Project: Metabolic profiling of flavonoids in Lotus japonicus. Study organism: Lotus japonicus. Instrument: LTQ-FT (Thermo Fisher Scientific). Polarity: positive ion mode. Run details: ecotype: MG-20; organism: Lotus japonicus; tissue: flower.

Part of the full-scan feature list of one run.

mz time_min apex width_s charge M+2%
378.0292 28.92 1.5e4 7 - -
486.6553 28.92 1.3e4 9 - -
781.1752 28.92 9.7e3 18 - -
388.3431 28.92 6.5e3 23 - -
294.2640 28.96 2.3e4 27 - -
777.6978 28.96 2.2e4 18 - -
814.9887 28.96 1.9e4 28 - -
439.1133 28.96 1.9e4 25 - -
1130.4235 28.96 1.2e4 27 - -
271.1852 28.96 1.1e4 9 - -
250.2094 28.96 1.1e4 53 - -
388.3478 28.96 1.1e4 25 - -
757.3386 28.96 5.7e3 16 - -
367.2291 28.96 5.1e3 19 - -
297.5834 29.00 2.8e4 11 2 -
216.5569 29.00 2.3e4 25 2 -
760.2080 29.00 2.3e4 16 - -
379.1211 29.00 2.1e4 25 - -
1291.9146 29.00 2.1e4 16 - -
767.7091 29.00 1.7e4 28 2 -
756.7183 29.00 1.5e4 16 - -
297.5810 29.00 1.4e4 14 2 -
380.1134 29.00 1.3e4 25 - -
785.1822 29.00 1.1e4 21 - -
919.2423 29.00 1.1e4 11 - -
252.7367 29.00 9.1e3 30 - -
1119.6857 29.00 6.4e3 19 - -
280.9239 29.00 4.9e3 33 - -
235.1806 29.03 3.8e4 40 - -
422.1947 29.03 2.4e4 9 - -
216.5574 29.03 2.3e4 16 2 -
758.2696 29.03 1.8e4 14 - -
757.1546 29.03 1.6e4 19 1 -
388.0992 29.03 1.6e4 25 - -
253.0772 29.03 1.3e4 23 - -
272.1914 29.03 1.1e4 112 - -
757.2932 29.03 1.1e4 21 - -
767.6913 29.03 1.0e4 21 2 -
224.1857 29.03 1.0e4 76 - -
757.2997 29.03 8.9e3 21 - -
